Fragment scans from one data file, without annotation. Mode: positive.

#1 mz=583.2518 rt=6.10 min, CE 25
mz,intensity
61.9619,4
87.1208,3
96.9635,5
167.9706,5
178.2252,19
188.0710,100
205.0975,70
213.1250,4
278.8887,3
310.1764,26
327.6645,5
347.7573,5
379.1982,5
380.0066,5
397.0398,8
427.4769,5
447.7365,5
459.8305,4
464.8419,5

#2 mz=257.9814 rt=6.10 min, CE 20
mz,intensity
62.9819,27
100.1123,2
114.0662,2
125.9360,13
126.9438,2
132.0442,2
137.0597,3
147.1169,2
152.0904,2
155.0345,7
166.0239,16
169.0590,2
172.9997,3
178.0230,2
178.2284,3
194.0190,100
198.0185,2
201.1639,2
214.9986,2
216.0542,2
230.0154,2
230.2480,3
234.9705,3
235.0030,3
235.0259,2
240.0980,3
240.1960,5
257.9810,35

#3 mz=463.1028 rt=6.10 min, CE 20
mz,intensity
98.9756,10
116.9862,27
116.9973,4
134.9967,27
195.0328,6
219.0331,23
221.0236,18
230.0773,5
237.0436,53
238.0037,8
239.0226,43
239.0343,59
255.0537,5
257.0322,28
257.0466,18
277.0272,5
281.0321,100
281.0467,32
299.0076,5
299.0437,27
299.0577,12
300.0091,6
343.0493,7
344.1649,5
403.0704,37
421.0810,8
446.0799,5
463.1063,10

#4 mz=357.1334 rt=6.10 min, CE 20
mz,intensity
72.0806,4
172.0645,3
180.1017,3
181.0719,14
182.0819,3
190.0750,4
198.0436,19
216.0542,100
217.0577,8
234.0648,42
235.0686,4
236.0228,2
241.9873,3
258.0632,4
269.1173,6
269.1531,4
273.0757,46
274.0793,3
276.0752,2
287.1643,11
291.0864,5
313.1434,11
315.0249,3
315.1229,2
315.9787,4
333.9903,2
339.1225,2
357.1332,97

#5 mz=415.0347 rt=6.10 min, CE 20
mz,intensity
80.0033,1
129.9906,1
169.0633,1
209.0014,9
233.0702,18
234.1284,1
237.0184,1
239.0775,1
239.0896,3
239.1271,1
247.9206,1
251.0808,4
252.9911,2
270.0329,2
288.0438,3
293.0915,12
293.3449,1
300.0429,3
325.0392,3
327.0547,100
344.9761,2
355.0709,1
371.0441,9
415.0358,8

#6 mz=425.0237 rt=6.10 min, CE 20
mz,intensity
81.0723,3
110.9227,3
147.0435,3
147.1119,3
162.0545,3
167.0016,5
169.1339,3
185.0125,7
194.0923,3
199.0280,3
223.0285,3
249.0739,7
260.9748,28
261.0049,6
278.9851,100
293.1074,4
296.9963,11
302.9665,3
303.0153,3
303.1112,4
309.0060,3
345.0163,3
359.7042,3
365.0366,10
365.3384,3
381.0345,4
383.0423,4
407.2199,3

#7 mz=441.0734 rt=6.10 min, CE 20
mz,intensity
177.0551,73
188.0708,20
205.0978,15
208.9853,6
211.0016,5
236.9808,6
237.9893,6
251.9922,9
254.0076,5
254.9916,70
265.1401,5
265.1551,26
277.0274,28
302.0111,6
309.9974,6
311.0058,11
319.0386,11
336.0650,14
340.0606,10
351.0759,6
368.0546,16
380.0558,5
395.0658,100
397.0818,27
423.0598,7
424.0459,11
424.1609,5
441.0713,91

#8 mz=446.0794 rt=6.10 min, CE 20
mz,intensity
70.0722,1
115.1555,2
127.0390,6
132.0445,3
162.8062,2
181.0617,2
215.1402,2
233.0699,84
250.9960,3
251.0806,20
297.1168,2
313.0281,3
314.0347,7
322.0479,4
359.0278,2
360.0288,3
366.0435,5
379.6892,2
382.1189,2
440.8460,2
446.0797,100

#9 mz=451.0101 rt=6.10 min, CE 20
mz,intensity
129.0546,5
160.1827,2
173.0569,3
181.0609,9
209.9838,3
213.8365,2
224.9511,4
237.9785,5
255.9894,11
257.0654,3
270.0197,3
270.9569,100
288.9676,8
292.0155,2
327.0547,69
371.0468,24
383.6656,2
415.0337,51

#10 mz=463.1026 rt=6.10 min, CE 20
mz,intensity
60.9639,6
98.9754,7
116.9861,27
117.0662,6
132.0446,6
134.9966,34
219.0332,17
221.0126,6
221.0236,21
233.2943,6
237.0440,50
237.0567,8
239.0233,39
239.0348,64
255.0546,10
257.0319,26
257.0470,25
258.0000,6
281.0313,100
281.0467,33
299.0068,7
299.0443,38
343.0502,8
343.1050,6
403.0703,36
403.1262,6
421.0819,12
439.8462,8

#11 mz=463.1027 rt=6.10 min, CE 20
mz,intensity
98.9754,12
116.9861,24
134.9967,23
178.2272,16
195.0329,7
200.0989,6
219.0328,34
221.0122,7
221.0233,17
230.0757,5
237.0435,50
237.0565,7
238.0041,7
239.0225,42
239.0340,48
255.0529,5
257.0323,21
257.0453,15
281.0312,100
281.0464,28
299.0401,22
299.0569,12
334.9662,6
389.6763,5
403.0699,37
419.0028,8
421.0794,5
445.1816,6

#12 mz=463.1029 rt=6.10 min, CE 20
mz,intensity
98.9757,8
116.9861,24
132.0444,11
134.9966,21
147.0443,8
219.0330,23
221.0237,19
237.0435,40
238.0030,17
239.0225,37
239.0343,42
255.0538,7
256.9959,13
257.0320,27
257.0452,16
257.9988,9
281.0312,100
281.0467,29
299.0064,15
299.0414,29
300.0092,22
316.0556,6
344.1644,8
360.0474,6
403.0701,37
421.0815,8
439.8453,7
445.1840,6

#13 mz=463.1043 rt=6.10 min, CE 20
mz,intensity
71.9009,6
98.9759,7
116.9864,24
128.9740,6
134.9967,20
148.1860,6
216.1752,6
218.9722,6
219.0334,26
221.0235,17
237.0438,41
238.0038,13
239.0230,40
239.0346,56
250.0462,6
256.9969,6
257.0327,30
257.0456,12
275.9325,6
281.0314,100
281.0472,30
299.0065,7
299.0444,25
299.0586,11
300.0085,14
342.8307,6
343.0493,8
403.0708,40

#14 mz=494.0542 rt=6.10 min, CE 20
mz,intensity
137.0596,10
182.1286,6
214.9649,30
232.9748,8
248.0354,7
257.9808,9
258.9836,7
266.0461,7
269.9743,26
281.0446,49
287.9854,100
299.0551,26
305.9952,28
306.9560,10
311.9970,22
312.0550,10
328.2477,5
330.0070,51
348.0188,6
354.0654,41
372.0226,10
372.0771,15
373.0903,5
390.0322,16
414.0991,6
434.0222,15
452.0333,7
477.5304,5

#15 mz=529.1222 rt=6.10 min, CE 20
mz,intensity
57.9991,3
85.0139,3
111.0644,3
200.8120,3
231.0542,8
234.9072,3
287.0439,16
289.9769,3
291.7916,4
301.8989,4
302.1908,2
347.0653,100
353.0916,6
355.7395,3
365.0747,15
385.3362,3
413.8458,3
441.8726,3
493.3647,3
514.1773,4

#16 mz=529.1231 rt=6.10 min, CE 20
mz,intensity
86.1064,3
101.9645,2
132.0441,4
178.2274,4
188.8734,2
189.0437,3
218.8425,3
231.0540,8
259.0492,3
270.7001,2
282.0207,1
287.0440,13
305.0013,4
323.0111,5
324.0214,2
347.0651,100
353.0912,5
353.9711,3
365.0749,14
403.4484,3
411.9477,2
413.4883,3
460.4847,3
485.3596,3
495.8146,3

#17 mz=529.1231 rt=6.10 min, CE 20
mz,intensity
85.1149,3
132.0444,4
167.8799,2
185.7733,3
189.0431,6
196.1372,3
231.0540,13
246.9349,3
272.0799,3
287.0436,22
347.0649,100
349.1382,3
353.0910,4
365.0758,17
372.3859,3
377.0286,3
387.2494,3

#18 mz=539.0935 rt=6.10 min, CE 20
mz,intensity
203.0206,10
227.0208,30
239.0208,10
245.0315,35
253.0004,6
255.0158,18
257.0316,20
263.0212,8
271.0111,11
273.0265,29
281.0317,9
283.0109,89
301.0217,100
302.0249,6
325.0217,9
325.0443,7
341.0389,11
343.0324,46
349.0439,7
351.0231,7
361.0430,28
363.0600,16
369.0342,38
381.0707,88
382.0739,7
387.0449,6
399.0815,16
411.0462,14

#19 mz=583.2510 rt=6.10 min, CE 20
mz,intensity
57.0877,2
63.9727,2
76.8875,4
146.0160,2
156.9668,3
188.0710,43
196.1407,2
205.0975,100
230.1508,3
257.9811,3
277.0278,8
291.2573,4
310.1768,9
348.0698,24
370.0513,6
370.3294,4
390.0531,5
391.2388,2
397.0403,3
408.0652,12
443.9928,3
522.7017,3
555.2338,3
566.0933,4

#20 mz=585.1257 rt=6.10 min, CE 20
mz,intensity
81.0128,4
113.1258,3
116.9862,13
132.0444,5
134.9965,12
139.0059,3
157.0682,3
179.0073,4
219.0335,15
237.0438,28
239.0232,24
252.2597,4
257.0333,24
281.0335,100
299.0443,37
315.1115,4
343.1065,5
360.9162,4
361.0610,6
401.4452,4
403.0705,67
403.1281,10
409.0066,6
421.0818,17
421.1385,6
519.9506,4

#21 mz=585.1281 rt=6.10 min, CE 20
mz,intensity
98.9761,3
116.9861,7
134.9968,16
149.0125,2
153.0076,8
213.0437,2
237.0436,23
239.0229,5
255.0542,20
257.0334,46
275.0438,6
280.0489,2
281.0337,41
299.0440,100
313.0598,2
317.0546,2
319.0486,2
322.0593,3
343.0706,2
343.1065,2
359.0802,4
361.0602,5
372.0379,3
403.0703,46
421.0811,28
421.1381,2
444.0963,3
574.7363,2

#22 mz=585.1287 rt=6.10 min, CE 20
mz,intensity
95.0830,3
98.9754,7
116.9859,12
117.9536,3
131.1086,3
134.9964,9
178.2274,9
202.8111,3
205.0971,5
219.0332,13
221.0121,8
222.2450,3
237.0439,20
239.0229,33
257.0335,16
281.0333,100
299.0435,28
341.0711,4
343.0488,7
350.0716,5
363.0370,4
376.9815,3
379.1728,3
392.4135,3
403.0695,55
421.0800,13
421.1372,4
547.3722,4

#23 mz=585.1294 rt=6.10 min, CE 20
mz,intensity
60.8943,4
62.0089,6
116.9862,10
134.9968,12
138.0840,7
138.1412,6
169.1914,7
172.0199,3
175.0491,4
178.2264,26
219.0332,10
237.0437,30
239.0234,30
245.9296,6
257.0338,14
274.1415,7
281.0338,100
287.1175,7
299.0451,29
303.1509,6
310.2176,3
343.1077,11
403.0706,69
403.1276,15
409.1550,6
421.0816,23
421.1377,7
427.0216,6

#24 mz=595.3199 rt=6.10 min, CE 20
mz,intensity
55.0143,1
73.9668,2
122.0485,3
156.0767,3
188.0708,10
205.0973,21
286.1513,15
301.2732,2
310.1766,4
316.0164,3
339.1122,2
347.0659,5
354.3890,2
386.3831,2
387.1247,2
415.0898,3
419.1564,7
420.0688,3
564.4418,3
595.3210,100

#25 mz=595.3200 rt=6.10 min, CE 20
mz,intensity
63.8915,2
72.0902,3
89.8973,3
95.0486,2
100.0650,2
188.0705,11
189.8685,3
205.0975,15
206.1006,3
209.7603,2
213.0981,3
215.0916,3
286.1506,19
310.1758,8
315.7979,3
332.1439,2
339.1119,5
347.0647,4
419.0682,5
419.1151,5
442.2822,4
517.6013,3
586.1281,3
595.3200,100

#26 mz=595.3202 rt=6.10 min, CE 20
mz,intensity
53.0822,1
60.9573,2
61.0350,2
134.1071,3
156.0768,2
188.0705,6
189.0716,1
205.0969,9
215.0911,3
286.1511,14
298.0846,2
310.1751,6
323.7601,2
339.1106,3
347.0657,5
400.4095,2
410.4338,2
419.0342,3
419.0667,4
419.1557,6
424.0531,2
461.7463,2
527.5963,2
590.9092,3
595.3203,100

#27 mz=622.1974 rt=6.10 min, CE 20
mz,intensity
83.9527,2
149.8955,1
188.0710,21
189.0745,2
205.0975,100
232.0087,2
263.0042,2
334.0567,4
362.0328,3
396.6703,2
409.1131,2
410.2699,2
418.0284,2
551.3081,2
551.6417,2
569.2266,2

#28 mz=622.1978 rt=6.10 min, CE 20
mz,intensity
57.9869,2
82.0171,1
99.8837,1
156.1657,2
188.0711,18
205.0975,100
295.2979,2
304.2635,3
365.0090,3
405.0977,2
420.8753,2
559.6451,2
585.3602,2

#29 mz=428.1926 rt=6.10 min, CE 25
mz,intensity
70.0654,4
98.9845,6
121.0288,4
137.0601,3
208.0285,6
208.9535,4
226.0389,15
232.0089,3
233.0708,17
234.0084,6
250.0195,3
250.2367,3
251.0806,6
252.0185,62
252.0870,8
252.1236,7
252.1601,92
270.0291,46
271.0271,4
275.9984,9
313.0381,4
341.0812,4
359.0916,18
372.0396,3
377.1021,4
385.0721,3
390.0499,4
428.1924,100

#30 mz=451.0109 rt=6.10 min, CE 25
mz,intensity
60.0561,5
61.0091,3
129.0547,3
152.9013,5
181.0609,12
206.9940,5
207.8214,4
209.0009,9
209.9831,8
224.9513,15
237.9786,8
252.9908,13
255.9889,23
270.9569,92
274.9820,4
275.0897,6
275.1385,8
288.9686,8
290.1138,5
309.0402,7
312.0983,5
327.0546,100
330.1738,6
371.0434,12
415.0352,7
416.1537,5
426.4184,4
433.6785,5

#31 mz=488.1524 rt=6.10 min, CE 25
mz,intensity
54.9807,3
132.0446,8
146.0605,5
188.0710,100
205.0975,83
206.0129,14
224.0234,18
238.0577,4
256.2994,4
269.9738,5
284.0627,6
290.9171,4
302.0074,4
341.0567,7
355.2973,4
355.3246,4
358.0190,4
359.0676,5
384.0620,13
386.0788,12
402.0734,20
404.0865,5
447.0488,5
448.0257,10
466.0346,30
467.4532,4
483.1564,4
484.0412,5

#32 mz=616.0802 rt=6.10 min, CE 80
mz,intensity
56.9649,64
63.0898,5
70.0651,6
83.9757,15
98.9752,10
101.9862,7
116.9858,12
122.8554,5
132.0444,6
134.9962,7
160.0069,17
162.0226,5
172.9427,10
177.0224,6
178.0176,100
180.0334,64
190.0176,37
190.9534,5
195.0328,16
196.0282,50
197.0123,7
198.0439,40
208.0281,67
213.0434,17
224.0230,6
226.0386,5
227.1557,5
491.0988,5

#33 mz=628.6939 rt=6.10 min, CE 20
mz,intensity
79.9948,5
102.0690,5
132.1606,5
178.2269,15
183.8671,5
188.1032,11
206.7647,6
298.2448,5
312.3833,5
316.1626,13
368.0336,16
371.0453,6
387.1981,5
391.1253,6
415.0348,51
416.0370,16
440.1107,14
441.1179,6
470.9530,5
510.1164,100
511.1209,11
535.1486,5
537.2408,5
586.9280,6
591.6931,9
619.6895,19
620.1887,8
628.6939,69

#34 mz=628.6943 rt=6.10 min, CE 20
mz,intensity
150.0417,3
188.1033,8
207.2617,3
231.2101,4
308.2943,3
316.1619,12
327.0555,4
368.0346,14
371.0450,6
384.0282,6
387.2012,5
391.1257,7
391.2668,4
415.0352,47
416.0383,12
432.9760,3
440.1116,11
441.2846,3
448.9951,5
471.1115,3
492.1071,4
510.1165,100
511.1194,9
583.1856,4
591.6930,5
592.1954,6
619.6891,6
628.6943,55

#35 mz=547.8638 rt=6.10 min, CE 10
mz,intensity
82.0417,5
162.0249,2
169.1025,2
172.8676,2
174.9549,2
179.8739,2
191.8594,3
234.8788,3
244.2687,4
280.2930,4
320.6677,4
322.9728,4
418.2914,5
428.3718,4
505.9689,4
547.8632,100

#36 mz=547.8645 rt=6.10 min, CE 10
mz,intensity
57.0511,2
159.1453,2
204.0865,5
309.7497,2
393.3516,2
405.7529,2
431.2312,2
434.0015,2
437.2952,2
476.7398,2
484.9814,2
510.6963,2
542.1895,4
542.8547,5
547.8633,100

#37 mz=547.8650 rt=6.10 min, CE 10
mz,intensity
125.8971,2
139.8575,3
143.9366,3
204.0867,5
205.0972,3
247.0552,3
277.8454,3
367.4359,2
386.1161,3
394.9237,3
432.4871,2
441.7899,3
485.6613,2
542.1911,5
544.7178,3
547.8644,100

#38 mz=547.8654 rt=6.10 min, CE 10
mz,intensity
61.0435,1
67.9672,2
76.9602,2
100.8784,2
166.1228,5
178.2260,6
187.0915,2
205.0977,3
268.9556,3
298.1123,1
307.0625,1
349.0312,2
355.0656,2
541.8602,2
542.1902,5
542.5231,3
542.8550,2
547.8646,100

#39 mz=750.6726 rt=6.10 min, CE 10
mz,intensity
67.8923,5
72.9535,3
89.0738,6
163.9241,4
170.0133,5
176.2042,5
178.1324,3
181.0616,7
232.2914,4
249.8383,5
316.7161,5
343.9655,6
554.3500,6
569.9101,5
698.8167,5
743.1085,5
750.6716,100

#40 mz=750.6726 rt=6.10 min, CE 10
mz,intensity
97.0742,3
110.0702,5
121.0929,5
169.0514,5
257.9806,4
264.9562,3
270.2094,4
310.8768,4
313.1642,2
342.9784,5
394.0587,4
413.2625,4
505.8804,5
735.6727,5
750.6723,100

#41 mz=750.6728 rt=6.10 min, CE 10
mz,intensity
74.9846,6
98.0532,4
110.1061,3
138.8707,6
178.2277,10
181.9743,6
183.0801,6
205.0973,14
221.1161,4
266.9279,4
268.9153,6
269.7203,6
335.3058,6
366.0469,6
475.4675,6
505.0913,4
527.8139,6
616.8006,6
750.6729,100

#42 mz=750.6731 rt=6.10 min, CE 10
mz,intensity
183.9416,8
196.1470,7
227.8835,4
229.8434,8
243.8133,8
302.6954,7
345.2709,7
463.0701,7
643.9990,8
750.6737,100

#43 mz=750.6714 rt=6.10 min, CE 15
mz,intensity
70.8842,2
120.0330,5
128.0250,4
146.9608,4
205.0967,13
217.8355,5
269.2373,4
286.1392,6
295.7530,5
317.7813,3
321.8477,5
421.3962,5
509.1535,5
585.1008,5
613.6246,5
650.7141,5
704.6582,4
732.5925,5
750.6717,100

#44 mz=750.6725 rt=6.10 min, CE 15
mz,intensity
76.9544,5
162.0878,5
178.2250,8
226.2647,4
250.0219,5
286.1392,9
312.0484,4
403.6747,4
444.2981,4
511.9777,4
529.0161,5
529.5099,5
542.0710,2
709.8032,4
750.6722,100

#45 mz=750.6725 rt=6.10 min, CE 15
mz,intensity
50.9446,4
116.0985,6
123.0198,6
127.8874,7
128.9687,5
132.0449,6
134.8314,4
159.0779,4
178.2251,25
257.9800,16
286.1398,11
314.3628,6
356.9178,6
415.6725,7
545.9559,6
636.6591,7
690.3451,6
750.6705,100

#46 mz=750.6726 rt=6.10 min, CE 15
mz,intensity
76.0380,7
125.8479,6
156.9449,4
161.1434,7
178.2273,16
205.1421,5
215.1526,7
257.9810,16
261.7744,7
322.0605,6
368.9488,5
435.3495,6
439.1337,7
452.6653,6
468.7373,6
491.5388,6
512.7767,8
515.0453,6
574.5677,6
579.7383,6
750.6716,100

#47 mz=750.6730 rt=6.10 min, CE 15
mz,intensity
70.9993,5
158.0735,6
161.8900,4
164.1511,7
169.9792,4
181.0609,9
187.8703,4
197.8314,4
204.1339,7
230.8420,4
257.9806,18
296.3190,7
310.2704,6
364.7383,7
656.0056,6
750.6718,100

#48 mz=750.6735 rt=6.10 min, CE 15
mz,intensity
145.1004,5
173.8688,5
184.0751,4
187.8032,3
188.0714,6
198.9643,4
205.0975,16
206.1009,7
240.1620,5
262.2638,5
262.2806,5
269.2981,5
286.1407,11
293.7147,5
301.7432,5
361.9825,6
417.5010,3
439.4313,5
487.9762,5
509.8088,4
531.6841,5
565.9020,4
704.1025,5
750.6736,100

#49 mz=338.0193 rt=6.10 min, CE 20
mz,intensity
95.0858,4
114.0665,34
123.0646,2
128.1073,5
132.0444,3
135.1171,5
148.1123,4
162.0554,7
163.1479,3
199.0972,4
216.9420,3
251.0703,8
253.0023,44
268.9973,29
271.0126,31
273.9684,3
287.0079,23
291.9784,8
293.9923,9
296.9925,100
303.3061,4
315.0030,85
320.1243,5
321.3159,4

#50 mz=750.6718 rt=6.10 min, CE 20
mz,intensity
90.9125,6
129.1379,6
132.0441,7
181.0619,6
187.0712,16
189.0865,18
203.0419,7
250.8765,6
251.3131,7
257.9804,25
286.1394,49
335.3396,6
354.9948,6
361.9357,6
368.9572,6
384.3246,6
395.1190,7
395.9380,6
412.1454,18
421.9523,6
505.7781,5
509.1725,6
598.6218,8
613.6271,18
672.2066,7
727.0970,6
736.0251,7
750.6703,100

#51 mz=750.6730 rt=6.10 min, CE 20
mz,intensity
127.8326,9
187.0712,20
188.0711,14
189.0870,24
205.0973,33
206.1008,10
223.9813,5
227.0795,11
270.7625,10
283.1036,16
286.1400,63
334.0164,10
343.1607,11
356.1952,9
395.1186,13
395.1987,8
412.1472,30
422.6803,10
446.3766,10
496.7053,11
502.0964,10
527.3679,9
750.6728,100

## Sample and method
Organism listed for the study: Homo sapiens
Project: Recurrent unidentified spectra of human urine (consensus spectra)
